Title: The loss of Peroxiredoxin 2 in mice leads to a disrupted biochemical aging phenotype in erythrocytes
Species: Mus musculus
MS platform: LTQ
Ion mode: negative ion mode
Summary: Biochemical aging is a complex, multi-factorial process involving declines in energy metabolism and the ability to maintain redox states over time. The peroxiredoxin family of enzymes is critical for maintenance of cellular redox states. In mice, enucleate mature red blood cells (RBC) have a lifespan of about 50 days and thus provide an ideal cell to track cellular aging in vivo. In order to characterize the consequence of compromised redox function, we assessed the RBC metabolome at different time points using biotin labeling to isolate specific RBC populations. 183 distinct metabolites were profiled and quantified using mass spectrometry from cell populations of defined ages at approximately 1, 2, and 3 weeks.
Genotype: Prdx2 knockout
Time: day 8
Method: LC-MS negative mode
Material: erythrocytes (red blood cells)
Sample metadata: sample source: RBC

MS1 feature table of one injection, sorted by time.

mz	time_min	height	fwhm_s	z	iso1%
328.5	1.16	1.1e3	12	-	-
216.2	1.17	1.6e3	7	-	-
180.1	1.18	2.2e3	18	-	-
505.9	1.18	1.9e3	3	1	26
360.1	1.19	4.5e3	2	1	20
381.0	1.19	1.8e3	2	1	38
314.3	1.19	1.2e3	2	-	-
261.1	1.20	1.5e3	6	-	-
337.7	1.20	1.4e3	5	-	-
244.2	1.20	1.4e3	13	-	-
228.4	1.20	2.6e3	6	-	-
111.2	1.20	2.0e3	5	-	-
160.1	1.20	1.3e3	5	-	-
280.1	1.20	9.9e2	3	-	-
378.1	1.21	5.7e3	4	1	20
263.0	1.21	1.0e3	3	-	-
246.5	1.22	1.8e3	6	-	-
204.0	1.22	1.4e3	3	-	-
315.9	1.22	9.8e2	5	-	-
456.0	1.23	6.4e3	2	-	-
457.0	1.23	3.4e3	2	1	39
245.1	1.23	1.2e3	5	-	-
418.0	1.23	9.8e2	2	-	-
311.2	1.23	9.4e2	10	-	-
454.9	1.23	1.1e4	3	1	31
252.2	1.23	1.3e3	5	-	-
354.9	1.23	1.2e3	4	-	-
237.0	1.23	1.0e3	14	-	-
487.3	1.24	1.0e3	4	1	33
303.9	1.25	1.3e3	2	-	-
548.2	1.25	1.1e3	2	-	-
234.2	1.25	9.1e2	7	-	-
272.3	1.26	1.1e3	2	-	-
535.3	1.26	9.4e2	1	-	-
372.0	1.26	9.1e2	4	-	-
373.4	1.26	1.3e3	2	-	-
367.1	1.26	9.8e2	2	-	-
326.1	1.27	4.4e3	2	1	22
566.1	1.28	1.6e3	2	-	-
226.4	1.28	1.5e3	9	-	-
293.1	1.29	2.4e3	2	1	27
181.1	1.29	5.7e3	2	-	-
748.2	1.29	2.9e3	2	1	24
396.7	1.29	1.0e3	2	-	-
696.4	1.29	9.6e2	3	-	-
360.2	1.29	9.0e2	3	1	33
264.1	1.30	1.1e3	4	-	-
266.4	1.30	9.2e2	5	-	-
338.6	1.31	2.0e3	12	-	-
534.2	1.31	1.3e3	4	1	36
697.8	1.32	5.4e3	1	1	23
540.1	1.32	3.5e3	1	1	28
679.6	1.32	2.3e3	3	-	-
994.5	1.32	1.3e3	2	-	-
274.2	1.32	5.3e3	2	1	28
699.9	1.32	3.3e3	1	-	-
692.1	1.32	2.2e3	2	-	-
694.1	1.32	1.6e3	3	-	-
235.0	1.33	1.2e3	2	-	-
236.1	1.33	1.1e3	3	-	-
348.2	1.33	9.5e2	3	-	-
682.1	1.34	2.8e3	2	1	34
297.4	1.34	1.3e3	6	-	-
350.3	1.34	1.2e3	3	-	-
265.1	1.35	1.2e3	7	-	-
266.5	1.35	9.4e2	3	-	-
344.6	1.35	9.1e2	5	-	-
224.1	1.36	3.7e3	3	-	-
244.8	1.36	2.2e3	3	-	-
208.1	1.36	9.9e2	13	-	-
664.2	1.37	1.9e3	2	-	-
328.4	1.37	1.8e3	3	-	-
309.2	1.37	1.8e3	2	-	-
144.3	1.38	4.2e3	10	-	-
243.1	1.38	2.9e3	8	-	-
270.2	1.38	1.1e3	4	-	-
222.9	1.39	5.1e3	3	-	-
402.3	1.39	3.4e3	2	1	13
217.0	1.39	2.9e3	4	-	-
222.2	1.39	2.4e3	5	-	-
437.0	1.39	1.3e3	1	-	-
372.8	1.39	1.1e3	5	-	-
351.5	1.39	1.1e3	1	-	-
194.2	1.40	6.9e3	3	-	-
256.1	1.40	5.8e3	2	-	-
289.3	1.40	2.2e3	2	-	-
226.5	1.40	1.4e3	3	-	-
280.4	1.40	9.9e2	7	-	-
305.2	1.40	9.3e2	6	-	-
267.0	1.41	6.7e3	1	-	-
338.6	1.41	1.7e3	6	-	-
193.3	1.41	1.7e3	4	-	-
312.7	1.41	9.5e2	3	-	-
130.2	1.41	6.4e3	3	-	-
407.1	1.41	3.0e3	2	-	-
444.8	1.41	1.1e3	3	-	-
409.0	1.41	9.9e2	2	-	-
251.2	1.42	1.2e3	5	-	-
264.2	1.43	9.3e2	9	-	-
192.2	1.44	1.5e3	5	-	-
207.1	1.44	3.7e3	2	-	-
208.1	1.44	1.3e3	11	-	-
585.9	1.44	1.1e3	3	-	-
260.8	1.44	1.1e3	6	-	-
285.3	1.44	9.7e2	6	-	-
377.0	1.45	8.4e3	1	1	14
308.1	1.46	1.0e3	3	-	-
246.9	1.47	1.5e3	11	-	-
160.2	1.48	1.6e3	6	-	-
260.2	1.48	1.0e3	6	-	-
156.2	1.48	1.5e3	11	-	-
259.1	1.48	1.4e3	3	-	-
245.1	1.49	2.0e3	4	-	-
373.3	1.49	9.6e2	3	-	-
228.0	1.51	3.5e3	2	-	-
328.9	1.51	1.0e3	7	-	-
315.8	1.51	1.0e3	7	-	-
302.2	1.52	3.0e3	1	1	29
338.5	1.52	1.5e3	7	-	-
301.0	1.52	1.1e3	13	-	-
267.2	1.53	3.4e3	3	-	-
242.2	1.53	1.8e3	3	-	-
268.3	1.53	1.7e3	5	-	-
226.2	1.53	1.1e3	14	-	-
363.1	1.54	4.0e3	1	1	38
316.7	1.54	1.8e3	5	-	-
237.1	1.54	1.7e3	3	-	-
330.5	1.54	1.3e3	5	-	-
233.1	1.54	1.9e3	3	-	-
261.1	1.55	1.7e3	11	-	-
373.5	1.55	1.0e3	2	-	-
259.1	1.56	5.7e3	2	-	-
222.2	1.56	2.3e3	2	-	-
293.1	1.56	1.8e3	4	-	-
252.2	1.56	1.1e3	3	-	-
355.1	1.56	1.0e3	2	-	-
206.1	1.57	1.7e3	3	-	-
306.1	1.57	1.4e3	9	1	33
296.3	1.57	1.2e3	3	-	-
240.2	1.57	1.1e3	7	-	-
473.0	1.58	1.3e3	3	-	-
282.3	1.59	2.3e3	5	-	-
338.7	1.60	2.0e3	17	-	-
272.3	1.60	9.9e2	5	-	-
110.2	1.60	1.6e3	6	-	-
351.1	1.60	1.0e3	3	-	-
218.1	1.60	9.7e2	14	-	-
286.9	1.60	9.2e2	8	-	-
120.4	1.62	4.6e3	3	-	-
111.2	1.62	3.8e3	7	-	-
420.2	1.63	2.3e3	4	1	28
410.1	1.63	2.0e3	4	1	23
412.2	1.63	1.3e3	2	-	-
274.9	1.63	1.0e3	5	-	-
529.9	1.63	2.2e3	3	1	27
196.0	1.63	1.8e3	5	-	-
264.1	1.64	2.3e3	4	-	-
249.2	1.64	9.9e2	13	-	-
403.1	1.64	9.6e2	4	-	-
313.6	1.65	1.1e3	4	-	-
236.1	1.66	1.6e3	2	-	-
266.7	1.67	1.2e3	8	-	-
350.6	1.67	1.0e3	8	-	-
258.3	1.67	9.0e2	5	-	-
228.2	1.67	3.8e3	2	-	-
380.9	1.67	1.1e3	1	1	40
398.2	1.68	2.5e3	2	1	24
246.3	1.68	1.4e3	7	-	-
251.2	1.70	2.9e3	2	-	-
373.9	1.70	1.1e3	5	-	-
313.1	1.70	9.4e2	6	-	-
442.9	1.72	3.2e3	3	1	30
383.0	1.72	1.1e3	2	-	-
326.8	1.72	9.3e2	3	-	-
244.2	1.73	1.1e3	9	-	-
662.1	1.74	1.9e3	2	1	39
316.6	1.75	1.4e3	9	-	-
420.9	1.75	1.1e3	2	-	-
372.9	1.75	1.0e3	18	-	-
204.2	1.76	1.2e3	6	-	-
397.2	1.76	1.8e3	2	1	20
156.1	1.76	1.7e3	5	-	-
246.7	1.76	1.2e3	2	-	-
252.6	1.77	1.1e3	3	-	-
250.6	1.78	1.8e3	2	-	-
245.9	1.79	1.6e3	3	-	-
246.9	1.79	1.5e3	3	-	-
266.3	1.79	1.1e3	4	-	-
390.2	1.80	1.4e3	2	1	32
312.6	1.80	1.1e3	6	-	-
518.6	1.81	1.7e3	4	-	-
497.9	1.81	9.2e2	3	-	-
266.7	1.83	1.4e3	5	-	-
341.2	1.84	2.7e3	2	-	-
206.4	1.84	1.0e3	7	-	-
328.9	1.84	1.0e3	10	-	-
193.1	1.85	5.9e3	2	-	-
244.9	1.85	2.6e3	9	-	-
250.6	1.85	1.6e3	3	-	-
430.2	1.85	1.1e3	2	1	43
